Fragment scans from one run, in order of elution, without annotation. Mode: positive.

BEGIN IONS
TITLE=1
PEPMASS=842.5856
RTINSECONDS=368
842.5794 999
783.5669 189
782.5547 375
722.5348 119
671.4399 117
670.4254 201
610.4089 234
498.2852 202
346.1694 356
318.1757 163
300.1628 187
282.1500 121
272.1696 106
254.1600 115
END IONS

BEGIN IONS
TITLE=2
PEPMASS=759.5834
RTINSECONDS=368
759.5757 999
757.5577 131
756.5431 100
649.4603 54
648.4560 144
647.4504 400
644.4280 38
584.3918 51
536.3208 81
535.3293 169
472.2638 47
423.2025 74
320.1470 47
212.1195 41
END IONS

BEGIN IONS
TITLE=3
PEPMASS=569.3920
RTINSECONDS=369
569.3893 856
567.4101 620
527.3783 59
329.2047 59
328.2101 235
327.1965 999
326.1767 78
315.1763 120
314.1913 185
313.1839 805
226.9500 255
123.0960 85
END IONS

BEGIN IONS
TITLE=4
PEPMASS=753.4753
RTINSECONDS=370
753.4713 999
696.5168 672
644.4181 355
584.3947 551
532.2869 121
472.2648 476
360.1425 227
320.1499 909
317.1793 144
302.1446 236
274.1512 198
225.1003 136
151.1303 144
150.1274 446
END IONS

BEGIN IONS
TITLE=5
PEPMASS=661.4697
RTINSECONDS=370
661.4676 999
659.5060 52
658.5011 81
602.4484 84
601.4459 233
550.3405 44
549.3401 164
490.3229 50
489.3194 153
437.2166 34
377.1959 71
225.0779 133
207.0696 46
161.0622 24
END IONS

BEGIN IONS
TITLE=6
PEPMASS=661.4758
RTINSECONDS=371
661.4659 999
659.5048 80
658.5033 126
602.4452 96
601.4442 235
550.3386 42
549.3398 159
546.3755 55
490.3201 58
489.3168 157
377.1957 83
225.0785 170
207.0681 37
161.0596 32
END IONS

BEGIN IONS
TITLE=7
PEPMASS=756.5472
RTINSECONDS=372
756.5364 999
697.5221 90
696.5176 320
647.4528 70
644.4135 221
585.3948 147
584.3932 386
472.2652 231
321.1554 81
320.1490 318
317.1694 71
302.1403 75
274.1431 107
256.1346 104
END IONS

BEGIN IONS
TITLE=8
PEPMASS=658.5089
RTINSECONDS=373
602.4446 229
601.4404 993
550.3417 134
549.3372 973
547.3829 351
546.3731 731
490.3251 239
489.3142 887
437.2099 130
434.2512 381
377.1928 318
225.0803 999
207.0698 154
179.0695 210
END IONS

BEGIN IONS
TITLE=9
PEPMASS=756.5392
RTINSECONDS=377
756.5356 350
697.5223 40
696.5230 104
647.4498 65
645.4216 23
644.4150 74
584.3945 79
535.3268 35
473.2690 24
472.2697 53
320.1534 54
274.1476 41
151.1328 93
150.1290 999
END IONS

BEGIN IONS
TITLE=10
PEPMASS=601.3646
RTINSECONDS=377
601.3575 999
599.5335 10
599.4283 17
597.4663 7
538.3920 22
537.3915 33
435.1577 14
433.1651 8
329.1802 11
299.2144 12
298.2219 33
291.1640 12
150.1268 17
122.0974 8
END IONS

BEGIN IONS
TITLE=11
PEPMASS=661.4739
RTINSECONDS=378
661.4644 999
659.5063 118
658.5078 156
602.4448 85
601.4449 252
550.3505 86
549.3425 194
495.2688 65
490.3210 65
489.3244 100
437.2271 49
434.2439 41
377.1915 59
225.0779 151
END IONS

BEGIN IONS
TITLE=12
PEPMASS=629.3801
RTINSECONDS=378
629.3716 999
609.5183 46
590.4616 82
585.4285 46
583.2964 59
150.1302 110
END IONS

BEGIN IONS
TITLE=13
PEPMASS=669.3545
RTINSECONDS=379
667.4744 73
666.7965 74
630.3751 114
629.3727 188
602.3572 129
601.3597 440
560.3837 108
559.3799 457
558.3743 999
447.2480 137
446.2531 412
439.1987 106
428.2403 77
334.1229 100
END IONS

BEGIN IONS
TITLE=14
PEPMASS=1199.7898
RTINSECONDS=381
1197.7523 999
1196.7878 141
1195.7385 117
1166.9482 123
1119.7472 129
923.5922 289
922.5837 656
921.5848 833
919.5551 153
900.6111 181
899.6126 463
732.4239 144
220.1824 157
219.1743 617
END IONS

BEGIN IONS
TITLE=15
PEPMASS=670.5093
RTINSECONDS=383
670.5041 999
667.1353 29
666.7839 19
629.3808 12
602.3637 26
601.3546 64
560.3832 30
559.3824 103
558.3772 370
447.2639 26
446.2521 201
428.2423 25
334.1263 48
316.1153 22
END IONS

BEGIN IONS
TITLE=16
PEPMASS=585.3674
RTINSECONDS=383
583.4605 81
543.4713 39
483.3596 31
347.1517 34
346.1534 127
345.1546 723
315.1922 39
314.1869 181
313.1851 999
312.1734 450
295.1691 136
263.2076 85
END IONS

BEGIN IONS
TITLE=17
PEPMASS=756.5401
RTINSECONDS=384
756.5344 999
753.5819 37
753.2585 32
717.4109 45
647.4451 44
601.3541 34
576.4384 31
575.4229 49
320.1502 71
256.1349 37
151.1456 31
150.1326 60
END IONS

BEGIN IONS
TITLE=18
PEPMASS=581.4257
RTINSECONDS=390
581.4254 427
578.6639 50
578.4313 75
500.7262 53
474.3222 53
401.2592 67
342.2178 135
341.2153 999
315.1784 63
314.1871 160
313.1830 812
291.2347 64
263.1984 63
136.1153 98
END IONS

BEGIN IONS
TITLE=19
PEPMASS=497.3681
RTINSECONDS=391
497.3665 999
495.4144 41
455.3850 12
329.1720 80
263.2047 43
226.9508 17
158.9676 37
END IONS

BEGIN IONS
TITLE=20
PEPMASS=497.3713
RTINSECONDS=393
497.3675 999
495.4095 45
494.5654 61
494.3895 74
226.9605 55
158.9673 62
END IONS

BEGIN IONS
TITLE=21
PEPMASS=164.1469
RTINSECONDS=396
164.1449 999
162.1267 53
149.1209 140
136.1077 66
135.1045 449
134.0875 129
END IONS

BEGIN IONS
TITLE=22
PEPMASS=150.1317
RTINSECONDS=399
150.1296 999
136.1085 49
135.1056 424
134.0973 95
120.0822 17
END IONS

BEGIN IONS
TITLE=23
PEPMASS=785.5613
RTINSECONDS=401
783.5626 999
782.6189 707
672.4531 707
226.9532 780
END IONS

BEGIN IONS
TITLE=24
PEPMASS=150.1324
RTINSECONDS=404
150.1293 999
136.1092 56
135.1050 425
134.0969 78
120.0809 22
END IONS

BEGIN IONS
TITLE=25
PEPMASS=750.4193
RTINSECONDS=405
713.3820 31
712.3743 164
711.3746 387
710.3812 443
709.3752 999
696.3611 49
695.3403 99
694.3476 161
693.3384 281
653.3147 48
637.2726 32
487.1841 32
387.2044 58
158.9644 31
END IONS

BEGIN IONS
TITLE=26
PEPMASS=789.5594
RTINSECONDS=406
787.5804 551
786.5769 921
730.5327 729
729.5291 999
678.4288 352
677.4213 917
618.4071 322
617.3989 928
565.3013 398
562.3436 329
505.2799 686
297.0957 386
279.0861 818
233.0762 290
END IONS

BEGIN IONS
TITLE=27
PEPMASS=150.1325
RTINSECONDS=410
150.1297 999
136.1076 44
135.1055 460
134.0975 65
120.0814 13
END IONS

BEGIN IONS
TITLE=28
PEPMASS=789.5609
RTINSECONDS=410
787.5897 431
786.5862 560
730.5292 483
729.5277 999
678.4320 169
677.4231 521
674.4588 301
618.4048 252
617.4045 744
505.2779 533
393.1554 163
297.1020 325
279.0853 715
233.0813 166
END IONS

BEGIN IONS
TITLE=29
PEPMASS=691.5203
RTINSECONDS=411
691.5130 999
689.5020 424
623.7224 40
580.3848 148
579.3833 282
578.3697 111
577.3709 179
468.2552 52
466.2418 37
465.2437 129
403.2462 38
335.1129 63
158.9728 45
150.1221 89
END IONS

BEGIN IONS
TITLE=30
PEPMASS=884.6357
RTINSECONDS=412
826.6085 292
825.6044 748
824.6051 999
772.4994 431
713.4847 394
712.4777 892
656.4142 297
601.3558 287
600.3538 748
374.1588 574
282.1519 492
256.1613 343
254.1624 323
150.1221 318
END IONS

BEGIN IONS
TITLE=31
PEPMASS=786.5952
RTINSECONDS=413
784.5581 304
730.5232 270
729.5296 977
677.4228 550
675.4633 187
674.4615 274
617.4004 773
562.3293 286
544.3180 143
505.2793 413
393.1553 113
297.1025 524
279.0874 999
261.0758 322
END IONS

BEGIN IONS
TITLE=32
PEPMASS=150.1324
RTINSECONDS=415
150.1304 999
136.1080 50
135.1061 481
134.0977 74
120.0820 20
END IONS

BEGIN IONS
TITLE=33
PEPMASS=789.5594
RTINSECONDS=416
789.5530 999
786.5897 123
731.5447 78
730.5287 120
729.5289 366
677.4294 151
618.4104 98
617.4074 323
505.2827 157
297.0999 185
279.0901 611
261.0784 187
251.0963 109
233.0842 148
END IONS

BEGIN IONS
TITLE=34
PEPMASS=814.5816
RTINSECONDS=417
814.5745 999
812.0422 24
811.0380 20
769.8445 25
614.4306 27
150.1293 43
END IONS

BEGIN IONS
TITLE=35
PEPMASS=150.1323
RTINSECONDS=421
150.1297 999
136.1085 46
135.1058 479
134.0980 60
120.0805 20
END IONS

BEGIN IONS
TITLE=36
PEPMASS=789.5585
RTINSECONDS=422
789.5518 939
787.5740 118
730.5241 225
729.5343 243
677.4215 247
617.3967 162
505.2680 133
353.1645 149
297.1030 222
280.0961 169
279.0884 999
261.0790 142
251.0958 303
233.0823 156
END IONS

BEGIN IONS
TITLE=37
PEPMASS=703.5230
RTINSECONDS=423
703.5125 999
593.3819 27
592.3826 195
591.3831 407
533.3629 20
480.2519 25
479.2599 159
462.2851 28
461.2445 61
435.2904 20
434.3068 16
367.1349 78
286.1412 20
226.9581 15
END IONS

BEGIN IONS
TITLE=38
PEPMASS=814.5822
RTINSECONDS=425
814.5714 999
811.5248 100
810.6271 88
540.8733 52
402.2935 78
368.9789 76
226.9492 94
150.1272 442
END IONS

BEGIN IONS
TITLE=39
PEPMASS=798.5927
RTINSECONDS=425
798.5847 999
687.4602 133
686.4606 127
575.3511 78
574.3349 219
557.3336 44
556.3132 54
518.2777 49
500.2498 38
462.2072 96
444.1893 49
226.9562 62
150.1296 106
END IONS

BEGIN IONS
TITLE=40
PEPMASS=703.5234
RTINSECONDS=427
703.5137 999
647.4436 17
593.3925 29
592.3882 142
591.3858 300
480.2717 18
479.2604 100
461.2476 39
434.2903 23
367.1396 21
322.1694 15
304.1647 15
286.1465 16
226.9492 25
END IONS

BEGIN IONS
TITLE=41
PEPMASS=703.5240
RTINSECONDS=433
701.5296 86
593.3731 83
592.3970 252
591.3830 999
546.3954 102
481.3248 83
480.2624 154
479.2597 240
462.2817 76
434.2801 71
351.1571 81
350.1645 273
322.1619 333
286.1456 281
END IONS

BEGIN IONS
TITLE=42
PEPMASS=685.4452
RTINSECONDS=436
685.4365 999
END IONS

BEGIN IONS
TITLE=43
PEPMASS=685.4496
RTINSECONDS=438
685.4378 999
END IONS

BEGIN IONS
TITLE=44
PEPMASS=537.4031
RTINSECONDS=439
369.1937 999
END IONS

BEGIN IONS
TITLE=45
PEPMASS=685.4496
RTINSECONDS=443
685.4381 999
END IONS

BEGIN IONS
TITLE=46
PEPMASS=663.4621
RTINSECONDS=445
608.3883 73
607.3957 112
552.3301 182
551.3303 455
497.2762 83
496.2715 278
495.2656 999
441.2042 72
440.2048 130
439.2055 359
384.1403 61
383.1418 427
327.0780 123
150.1260 66
END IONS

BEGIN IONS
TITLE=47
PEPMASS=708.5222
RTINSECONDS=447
686.1340 104
663.4517 130
637.6649 83
609.3976 104
608.3932 191
607.3903 274
552.3318 270
551.3240 646
496.2711 501
495.2657 999
440.2081 168
439.2016 505
383.1461 128
363.1725 98
END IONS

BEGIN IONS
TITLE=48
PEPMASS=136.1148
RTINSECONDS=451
136.1136 999
134.0965 126
121.0901 300
120.0835 36
END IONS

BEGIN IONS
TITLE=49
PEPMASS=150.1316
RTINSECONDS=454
150.1297 999
136.1090 49
135.1055 452
134.0966 91
120.0820 15
END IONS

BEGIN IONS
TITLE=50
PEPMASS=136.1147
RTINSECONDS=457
136.1150 999
134.0984 86
121.0899 457
END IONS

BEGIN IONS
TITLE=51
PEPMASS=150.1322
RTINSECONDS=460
150.1299 999
136.1079 61
135.1062 545
134.0974 102
120.0818 18
END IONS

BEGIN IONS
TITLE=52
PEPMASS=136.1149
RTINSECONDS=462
136.1140 999
134.0973 43
121.0912 297
120.0851 108
END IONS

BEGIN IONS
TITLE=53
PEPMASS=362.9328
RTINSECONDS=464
305.1466 314
158.9638 999
END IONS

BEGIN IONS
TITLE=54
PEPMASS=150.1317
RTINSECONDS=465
150.1300 999
136.1087 51
135.1059 451
134.0974 68
120.0833 14
END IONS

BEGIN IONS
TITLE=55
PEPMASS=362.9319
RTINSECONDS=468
360.3797 167
158.9671 999
END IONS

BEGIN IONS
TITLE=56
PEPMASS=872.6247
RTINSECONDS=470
872.6180 999
870.8268 32
869.7737 34
855.5114 44
738.4230 47
572.3775 27
569.3705 53
402.2934 43
322.1753 47
226.9491 74
212.1194 79
158.9590 72
END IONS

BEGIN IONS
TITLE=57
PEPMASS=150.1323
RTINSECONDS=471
150.1298 999
136.1077 52
135.1060 475
134.0975 86
120.0828 13
END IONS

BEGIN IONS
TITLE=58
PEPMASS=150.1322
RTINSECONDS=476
150.1300 999
136.1080 63
135.1057 455
134.0971 82
120.0818 18
END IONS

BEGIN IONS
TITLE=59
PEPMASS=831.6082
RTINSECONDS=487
829.6168 309
720.4678 690
719.4688 887
663.4201 276
608.3528 270
607.3381 855
551.2924 184
495.2216 197
477.2067 322
439.1533 191
391.2876 191
226.9613 171
151.1315 388
150.1280 999
END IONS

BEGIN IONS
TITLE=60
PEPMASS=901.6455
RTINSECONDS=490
898.6907 979
834.6157 500
833.6069 999
832.6010 999
831.5858 679
754.4475 559
567.3685 639
430.9241 500
END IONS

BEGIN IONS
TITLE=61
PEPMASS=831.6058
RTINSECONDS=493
831.5980 999
776.5363 76
720.4570 243
719.4677 401
607.3452 229
559.4976 65
551.2877 55
477.2051 124
391.2822 124
289.9023 76
267.0875 107
226.9527 82
END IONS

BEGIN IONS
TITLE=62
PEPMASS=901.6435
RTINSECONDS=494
901.6332 999
899.6132 64
897.7012 25
889.5114 43
833.6122 39
831.5999 68
430.9004 49
362.9237 29
226.9532 27
150.1279 29
END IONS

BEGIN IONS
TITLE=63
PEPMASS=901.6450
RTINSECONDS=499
901.6333 999
833.6143 40
832.5853 44
831.5890 42
765.6921 53
226.9517 37
END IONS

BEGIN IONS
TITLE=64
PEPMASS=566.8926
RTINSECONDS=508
564.4453 494
527.4114 351
525.4189 768
523.4005 999
294.9531 340
226.9533 922
158.9693 933
END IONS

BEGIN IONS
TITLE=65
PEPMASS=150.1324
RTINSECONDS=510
150.1300 999
136.1084 55
135.1059 463
134.0979 79
120.0808 23
END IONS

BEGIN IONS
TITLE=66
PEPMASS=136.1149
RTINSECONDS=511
136.1140 999
134.1001 119
121.0893 403
118.0632 40
END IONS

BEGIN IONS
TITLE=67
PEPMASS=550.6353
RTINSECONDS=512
550.6282 999
298.3522 77
END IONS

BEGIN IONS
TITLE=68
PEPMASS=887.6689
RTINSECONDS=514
887.6606 999
777.5255 91
776.5388 173
775.5345 293
664.4128 104
663.4014 261
640.8101 97
589.3318 82
551.2869 270
551.0707 84
533.2667 151
226.9533 114
216.9201 108
206.9193 82
END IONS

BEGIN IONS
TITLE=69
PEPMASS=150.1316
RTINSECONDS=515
150.1295 999
136.1082 48
135.1058 500
134.0977 87
120.0800 18
END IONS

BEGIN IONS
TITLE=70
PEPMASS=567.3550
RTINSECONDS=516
567.3489 999
565.4210 251
564.6469 44
551.9977 31
527.3985 21
525.4116 57
226.9499 208
158.9665 150
END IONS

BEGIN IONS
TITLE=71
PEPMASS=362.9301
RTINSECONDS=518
158.9669 999
END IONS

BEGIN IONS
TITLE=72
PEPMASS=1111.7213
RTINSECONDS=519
570.3636 24
569.3520 112
568.3525 162
567.3503 999
566.4296 52
565.4237 24
158.9698 27
END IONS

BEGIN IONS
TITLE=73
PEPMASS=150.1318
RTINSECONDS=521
150.1294 999
136.1071 34
135.1053 450
134.0965 89
120.0808 25
END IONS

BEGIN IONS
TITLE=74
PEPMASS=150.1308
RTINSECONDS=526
150.1281 999
136.1092 40
135.1050 430
134.0972 89
120.0823 33
END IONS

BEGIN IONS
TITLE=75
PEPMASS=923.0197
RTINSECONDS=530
923.0122 999
790.9864 240
789.9841 524
733.9765 187
678.9840 240
677.9824 639
675.9703 269
645.0102 187
566.9614 187
565.9637 235
453.9425 264
443.0774 259
433.9341 211
258.9745 216
END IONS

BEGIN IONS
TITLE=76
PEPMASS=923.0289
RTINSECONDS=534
789.9909 999
789.0966 223
717.9010 282
682.3658 288
678.9802 376
677.9775 870
657.9636 312
586.2233 288
566.9500 294
565.9647 805
453.9538 270
431.9443 235
321.9290 300
319.9245 253
END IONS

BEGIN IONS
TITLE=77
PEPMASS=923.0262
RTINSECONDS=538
789.9844 999
678.9723 182
677.9722 823
657.9680 213
565.9612 468
454.9475 145
453.9529 151
451.9467 148
434.9568 142
411.9437 314
341.9366 166
321.9259 271
250.9137 234
247.9439 142
END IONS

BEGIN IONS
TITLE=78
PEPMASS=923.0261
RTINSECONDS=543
790.9880 155
789.9874 999
732.1659 125
678.9648 182
677.9703 779
657.9625 201
655.9767 128
566.9598 157
565.9551 323
453.9580 301
433.9446 277
431.9346 147
411.9341 125
321.9284 250
END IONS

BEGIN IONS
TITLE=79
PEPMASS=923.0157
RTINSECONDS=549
923.0087 818
791.0065 207
789.9930 670
678.9946 264
677.9788 999
657.9564 132
566.9612 189
565.9700 548
545.9611 166
453.9446 173
434.9716 148
433.9404 197
342.9244 158
321.9305 272
END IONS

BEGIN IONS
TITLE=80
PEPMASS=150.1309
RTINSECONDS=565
150.1290 999
136.1064 36
135.1060 434
134.0978 100
END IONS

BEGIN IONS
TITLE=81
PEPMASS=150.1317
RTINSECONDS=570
150.1298 999
136.1095 55
135.1050 434
134.0947 46
END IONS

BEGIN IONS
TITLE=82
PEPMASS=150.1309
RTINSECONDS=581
150.1298 999
136.1128 36
135.1050 453
134.0949 162
120.0840 36
END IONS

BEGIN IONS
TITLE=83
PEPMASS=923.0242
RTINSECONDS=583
790.9988 208
789.9929 824
748.3810 121
678.9928 133
677.9781 999
657.9662 130
565.9600 370
454.9352 152
453.9427 178
433.9411 211
321.9314 324
319.9368 135
250.9157 144
245.9381 133
END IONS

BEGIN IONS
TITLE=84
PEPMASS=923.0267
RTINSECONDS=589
790.9921 265
789.9907 999
678.9755 161
677.9785 820
675.9813 147
657.9743 216
565.9667 359
545.9534 223
543.9571 116
433.9441 109
413.9467 143
339.9522 125
321.9342 281
319.9339 129
END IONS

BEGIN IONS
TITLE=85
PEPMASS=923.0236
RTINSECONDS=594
923.0202 596
790.9844 138
789.9821 641
779.7247 129
678.9681 106
677.9804 999
655.9873 138
565.9582 480
453.9569 233
452.9722 111
451.9600 118
433.9359 192
321.9327 233
250.9083 113
END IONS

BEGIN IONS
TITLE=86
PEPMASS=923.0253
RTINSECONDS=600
923.0251 999
791.0219 165
789.9940 729
678.9957 176
677.9933 609
657.9763 154
565.9816 397
545.9604 288
543.9681 123
433.9490 189
328.9740 140
321.9362 129
319.9372 158
299.9340 147
END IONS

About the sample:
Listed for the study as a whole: unidentified soil organisms, unidentified plant colonizing microorganisms
Mass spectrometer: micrOTOF-Q II
Preparation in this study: Swabs soaked in ethyl acetate used to sample plant surfaces and soil; extracts analysed by LC-MS on a micrOTOF-Q II.
Extract: ethyl acetate
Material: soil swab
Title: Tomato Plant 3D Swabs with controls
